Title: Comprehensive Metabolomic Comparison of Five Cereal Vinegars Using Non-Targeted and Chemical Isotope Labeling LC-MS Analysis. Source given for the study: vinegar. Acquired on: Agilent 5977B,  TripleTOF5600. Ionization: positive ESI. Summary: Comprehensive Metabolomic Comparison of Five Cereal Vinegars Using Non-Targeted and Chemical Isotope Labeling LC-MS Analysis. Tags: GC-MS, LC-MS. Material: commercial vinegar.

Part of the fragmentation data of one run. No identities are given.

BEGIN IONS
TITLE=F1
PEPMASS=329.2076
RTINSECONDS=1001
80.9767 18
86.0987 47
95.0795 20
98.9849 60
144.0997 28
147.0434 23
229.1933 13
237.0868 40
265.1051 14
283.1223 100
END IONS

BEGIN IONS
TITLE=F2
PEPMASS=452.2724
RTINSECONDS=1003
86.0942 19
133.1018 9
182.1489 16
249.1005 13
288.1668 7
293.1863 100
339.1216 7
392.1780 32
434.2177 46
END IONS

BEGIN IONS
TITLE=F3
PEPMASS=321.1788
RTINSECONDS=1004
91.0497 2
91.0571 4
127.0572 3
137.0800 3
170.0923 2
176.0668 8
190.0854 15
217.1288 4
303.2015 2
321.1742 100
END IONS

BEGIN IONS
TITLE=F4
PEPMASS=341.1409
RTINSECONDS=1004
152.0637 100
165.0742 50
187.0682 57
191.0815 39
202.0752 72
227.0716 97
251.1142 40
271.1009 51
291.0546 86
323.1793 60
END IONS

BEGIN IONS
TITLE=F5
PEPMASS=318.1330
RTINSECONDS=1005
120.0775 20
168.0774 12
198.1243 22
226.1241 100
232.1081 34
254.1213 36
272.1015 11
272.1306 11
272.1383 17
273.1990 11
END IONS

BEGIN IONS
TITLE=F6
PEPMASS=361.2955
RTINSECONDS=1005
69.0760 20
95.0843 42
97.0734 43
121.1005 22
135.1142 27
149.1272 19
243.0963 25
255.0875 25
307.2600 100
343.1224 22
END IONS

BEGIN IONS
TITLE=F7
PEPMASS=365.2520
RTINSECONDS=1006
55.0604 29
93.0700 64
167.1073 43
185.0915 81
301.1262 34
301.1482 34
319.1741 100
319.2413 35
347.1628 37
365.2549 38
END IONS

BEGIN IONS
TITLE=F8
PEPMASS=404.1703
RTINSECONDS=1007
129.0692 14
131.0848 11
141.0675 11
144.0546 11
145.0670 9
159.0790 25
173.0601 12
187.0746 20
219.0982 19
263.0892 100
END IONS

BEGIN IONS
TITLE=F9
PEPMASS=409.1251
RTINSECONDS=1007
91.0551 5
136.0724 9
201.1023 15
207.0729 12
249.1037 4
391.1584 48
409.1193 100
END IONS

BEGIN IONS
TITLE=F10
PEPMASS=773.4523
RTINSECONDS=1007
183.1506 5
211.1473 5
249.0966 5
285.1637 11
557.2635 3
563.3249 5
580.3774 9
608.3993 8
660.3510 4
773.4531 100
END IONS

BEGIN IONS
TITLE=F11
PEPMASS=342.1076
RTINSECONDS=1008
154.0638 10
181.0753 45
182.0600 9
209.0721 100
227.0740 25
235.1033 9
237.0611 52
255.0675 9
324.1077 15
342.1105 23
END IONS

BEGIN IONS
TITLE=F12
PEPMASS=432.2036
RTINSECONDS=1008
111.0898 19
197.1039 51
244.0921 28
260.1253 29
283.0997 31
307.1575 64
335.1628 100
387.1650 18
414.1499 56
414.1780 74
END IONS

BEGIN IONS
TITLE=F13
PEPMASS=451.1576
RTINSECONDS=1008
93.0684 42
187.0764 40
189.0816 80
202.9941 83
251.0914 46
262.1070 95
291.1224 50
293.0882 100
297.0712 50
433.1833 91
END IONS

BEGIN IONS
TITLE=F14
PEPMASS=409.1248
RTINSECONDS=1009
86.0975 32
345.0940 33
350.1156 65
363.1336 100
END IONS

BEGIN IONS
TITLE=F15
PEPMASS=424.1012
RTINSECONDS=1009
167.0710 14
262.0612 30
303.0741 6
306.0490 8
317.0465 6
318.0531 38
321.0833 21
349.0824 22
362.0697 20
378.1012 100
END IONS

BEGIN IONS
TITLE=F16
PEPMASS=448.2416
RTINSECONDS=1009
86.0981 100
116.0747 29
152.0695 22
170.0809 26
244.0437 28
255.1744 42
298.1583 23
353.1126 25
362.1801 34
430.2328 18
END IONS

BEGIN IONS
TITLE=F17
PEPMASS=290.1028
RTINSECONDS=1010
144.0827 10
159.0697 16
161.0444 11
180.0592 11
202.0811 15
206.0487 9
231.0954 16
246.0789 32
262.1111 100
272.2028 21
END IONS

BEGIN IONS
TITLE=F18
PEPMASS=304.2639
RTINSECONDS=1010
131.0771 3
145.0878 3
146.0952 23
158.0979 3
160.1121 12
161.1198 7
174.1335 3
286.2464 5
286.2634 3
304.2637 100
END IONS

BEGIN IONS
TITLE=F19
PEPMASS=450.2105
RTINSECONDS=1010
91.0544 6
174.0670 6
201.0905 10
219.1048 9
246.1054 15
261.1118 100
278.1384 4
347.1206 12
415.1295 4
END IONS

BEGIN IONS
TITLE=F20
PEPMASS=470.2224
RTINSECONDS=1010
128.0654 7
190.0403 7
199.0989 7
210.0688 14
225.1136 7
305.1522 6
311.1817 13
323.1654 23
452.2268 7
470.2226 100
END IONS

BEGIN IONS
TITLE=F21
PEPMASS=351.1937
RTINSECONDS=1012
82.0666 11
91.0524 12
107.0469 13
132.0811 21
138.0886 11
172.9182 16
172.9887 16
305.1854 16
333.1767 100
351.1911 43
END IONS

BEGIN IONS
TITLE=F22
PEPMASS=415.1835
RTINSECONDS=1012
121.1012 10
195.0800 17
236.1320 47
279.1467 5
302.1089 16
311.1560 32
355.1559 12
415.1814 100
END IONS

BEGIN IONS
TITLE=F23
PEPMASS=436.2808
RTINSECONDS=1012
149.0252 86
207.0610 32
211.1041 14
219.0870 29
293.1845 17
305.1458 94
319.1568 66
372.1513 28
390.1737 19
418.2306 100
END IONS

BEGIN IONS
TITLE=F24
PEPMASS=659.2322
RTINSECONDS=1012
147.0771 22
175.0745 31
181.0482 72
203.0701 26
233.0831 13
235.0941 100
387.1528 34
397.1121 26
415.1410 70
433.1389 37
END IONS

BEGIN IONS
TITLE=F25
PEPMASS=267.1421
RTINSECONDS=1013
55.0574 24
72.0809 51
73.0838 34
77.0411 13
79.0525 9
91.0510 13
93.0719 10
103.0534 31
104.0570 27
221.1325 100
END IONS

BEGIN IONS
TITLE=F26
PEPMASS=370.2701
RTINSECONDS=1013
70.0670 53
86.0978 23
146.1181 14
160.1368 16
183.1474 100
211.1443 37
273.2206 19
352.2189 7
353.1573 7
370.2720 14
END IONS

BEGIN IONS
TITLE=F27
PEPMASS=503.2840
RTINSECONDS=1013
55.0559 4
72.0826 18
116.0741 8
120.0833 12
135.1166 4
186.1026 13
192.0933 10
289.1419 47
353.1375 7
388.2176 100
END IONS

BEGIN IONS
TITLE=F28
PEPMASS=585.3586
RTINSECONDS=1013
70.0705 21
130.0710 21
263.1393 45
271.1657 23
371.1216 36
383.2232 100
423.0934 19
430.2558 48
454.2639 20
567.2070 11
END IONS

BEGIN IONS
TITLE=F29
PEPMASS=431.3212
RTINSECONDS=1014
72.0827 47
128.1027 26
144.1002 11
152.0629 11
157.0844 11
189.0505 12
231.1679 100
255.1637 20
385.1825 40
395.0705 18
END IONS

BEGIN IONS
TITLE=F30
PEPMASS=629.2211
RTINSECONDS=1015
175.0675 14
181.0498 48
203.0715 9
235.0937 100
346.0868 16
365.1214 17
415.1195 18
415.1497 13
433.1441 18
629.2225 11
END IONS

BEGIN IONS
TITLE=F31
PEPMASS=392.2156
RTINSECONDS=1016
57.0716 9
84.0426 2
86.0993 23
91.0543 2
121.0281 7
149.0230 100
150.0265 48
199.1846 19
228.1306 7
END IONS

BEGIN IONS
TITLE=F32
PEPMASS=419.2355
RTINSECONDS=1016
87.1009 25
116.0691 82
120.0794 24
149.0144 43
149.0247 100
217.0854 24
228.1029 25
242.1359 17
304.1621 38
373.1909 42
END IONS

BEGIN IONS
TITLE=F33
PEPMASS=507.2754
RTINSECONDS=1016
72.0839 38
107.0522 47
120.0855 33
144.0977 54
166.0856 39
168.0995 39
241.1026 47
269.1312 99
461.2102 32
489.1967 100
END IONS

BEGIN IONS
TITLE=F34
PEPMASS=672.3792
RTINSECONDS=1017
165.0886 5
277.2132 14
295.2314 25
447.2065 46
492.0867 19
523.2159 19
672.3716 100
END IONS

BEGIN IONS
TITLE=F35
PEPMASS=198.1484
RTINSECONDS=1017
67.0581 27
69.0355 34
69.0721 14
77.0379 14
86.0590 100
95.0925 16
98.0652 11
110.9766 11
112.0750 11
198.1459 76
END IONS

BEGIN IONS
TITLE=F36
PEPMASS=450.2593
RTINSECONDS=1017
130.0687 6
136.0749 34
178.0880 43
183.1019 9
291.1180 23
291.1654 11
295.1754 9
354.1127 9
392.1260 10
450.2583 100
END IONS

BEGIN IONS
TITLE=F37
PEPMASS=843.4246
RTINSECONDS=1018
217.1363 11
245.1294 7
281.1109 6
325.1874 9
353.1599 9
353.1878 13
378.1651 100
466.2650 11
710.3561 9
710.3800 7
END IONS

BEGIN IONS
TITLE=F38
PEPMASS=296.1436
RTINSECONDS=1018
67.0559 7
106.0702 3
115.0535 3
137.9630 7
149.0531 7
154.0623 17
169.0747 100
183.0446 8
250.1484 18
268.1480 23
END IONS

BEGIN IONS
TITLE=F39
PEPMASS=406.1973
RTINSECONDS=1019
70.0663 32
116.0721 92
151.0438 23
151.0511 23
162.0548 32
219.1145 85
263.1177 41
263.1600 31
388.1762 38
388.2499 100
END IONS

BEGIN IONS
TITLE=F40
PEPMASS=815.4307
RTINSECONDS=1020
217.1237 18
245.1360 27
350.1513 27
350.1730 66
350.1900 18
353.1850 27
466.2755 25
710.3955 20
769.3140 21
815.4274 100
END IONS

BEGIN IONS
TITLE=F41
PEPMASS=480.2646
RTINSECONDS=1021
70.0636 16
205.1643 9
254.0878 20
367.1769 42
367.1980 24
422.2057 51
422.2303 13
462.1743 40
462.3245 100
478.7400 14
END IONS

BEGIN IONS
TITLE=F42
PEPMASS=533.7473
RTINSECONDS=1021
86.0948 5
277.2037 17
389.1695 5
437.2143 16
533.7534 100
END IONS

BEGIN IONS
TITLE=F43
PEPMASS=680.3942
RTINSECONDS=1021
86.1020 35
147.0994 23
227.1627 28
229.1510 100
311.2096 17
325.2110 34
424.1784 10
424.2627 29
663.4008 24
680.3970 74
END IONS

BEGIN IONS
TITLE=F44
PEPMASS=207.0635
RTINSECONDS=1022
56.9715 39
57.0781 31
67.0565 34
81.0744 28
91.0561 54
95.0829 30
98.9786 41
128.0519 70
151.0364 38
191.0045 100
END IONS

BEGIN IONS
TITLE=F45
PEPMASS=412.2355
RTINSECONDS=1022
67.0588 31
99.0867 35
173.1281 26
182.1199 34
277.2120 83
278.2174 33
279.2353 100
295.2289 69
320.1266 36
394.1312 69
END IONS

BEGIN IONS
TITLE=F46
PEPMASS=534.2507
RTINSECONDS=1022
120.0805 37
240.1164 52
249.1139 35
261.0513 18
320.1511 100
347.1116 83
368.1480 86
480.2823 74
END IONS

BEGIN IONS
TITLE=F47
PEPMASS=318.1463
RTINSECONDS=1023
91.0524 20
103.0538 38
107.0453 49
131.0492 18
145.0623 26
149.0627 19
170.0959 100
170.1063 21
200.0960 23
226.0867 64
END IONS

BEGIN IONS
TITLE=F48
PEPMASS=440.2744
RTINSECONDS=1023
86.0967 52
99.0466 20
116.0722 20
166.1258 24
184.1327 63
194.1179 15
212.1291 100
229.1556 41
307.1964 22
325.2075 47
END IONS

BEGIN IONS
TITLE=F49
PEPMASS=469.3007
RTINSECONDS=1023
86.0970 100
197.1286 56
225.1211 34
245.1797 78
310.2078 34
310.2209 17
338.2032 41
406.1798 13
423.1604 26
451.2633 27
END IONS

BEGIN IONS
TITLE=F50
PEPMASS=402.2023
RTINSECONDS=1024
70.0667 33
84.0461 9
91.0536 4
120.0832 32
144.1012 100
186.0893 9
231.1120 38
259.1049 6
367.1736 4
384.1576 13
END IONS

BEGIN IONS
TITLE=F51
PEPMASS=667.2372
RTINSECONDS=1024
189.0538 4
341.0160 4
423.2336 14
429.0873 5
442.1681 10
508.3062 5
536.2997 11
607.1873 5
631.1826 4
667.2418 100
END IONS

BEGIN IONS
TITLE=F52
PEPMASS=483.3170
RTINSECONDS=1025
72.0822 26
86.0981 28
149.0867 14
227.1828 17
229.1549 17
255.1717 100
293.2151 15
302.2542 15
368.2462 22
368.2646 27
END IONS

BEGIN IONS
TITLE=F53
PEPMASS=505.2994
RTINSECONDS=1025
120.0722 2
154.0794 2
159.0928 2
295.1611 8
362.2258 11
362.2644 3
390.2476 1
408.2485 25
477.3037 5
505.2970 100
END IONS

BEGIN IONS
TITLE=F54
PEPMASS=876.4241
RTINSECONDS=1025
70.0664 4
261.1127 11
352.1093 3
359.1731 30
487.2663 6
488.2254 6
505.2432 100
614.2918 4
730.3517 9
858.4252 8
END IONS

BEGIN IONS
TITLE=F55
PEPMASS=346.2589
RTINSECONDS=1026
55.0592 15
60.0470 53
72.0790 9
83.0900 13
95.0877 14
98.9850 21
99.0860 10
166.0900 13
181.0719 19
346.2597 100
END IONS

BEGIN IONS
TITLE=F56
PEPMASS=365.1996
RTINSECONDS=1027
67.0580 9
91.0571 24
132.0766 9
149.0962 6
172.0527 13
173.0565 10
178.0865 50
231.1459 12
347.1955 67
365.1987 100
END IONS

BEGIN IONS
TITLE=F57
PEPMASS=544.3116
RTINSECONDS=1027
70.0673 13
120.0829 15
144.1022 81
153.0685 5
200.1288 6
291.1711 100
411.1638 9
499.2444 40
499.2681 17
544.3184 7
END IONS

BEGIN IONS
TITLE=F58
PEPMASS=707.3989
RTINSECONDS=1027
130.0889 29
243.1601 11
243.1715 16
271.1630 22
296.1437 6
328.1834 74
441.2654 100
524.3042 39
542.3282 8
END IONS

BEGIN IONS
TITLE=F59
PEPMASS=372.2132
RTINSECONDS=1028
73.0482 38
249.9843 31
250.9655 43
251.9697 62
266.0227 25
266.9964 39
268.0001 100
268.0144 28
282.0482 22
356.0742 44
END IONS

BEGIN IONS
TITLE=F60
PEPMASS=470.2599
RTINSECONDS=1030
86.0949 66
137.0595 61
182.1471 79
298.1106 45
323.1960 93
373.1744 100
380.1684 76
424.1755 80
452.1974 96
452.2719 55
END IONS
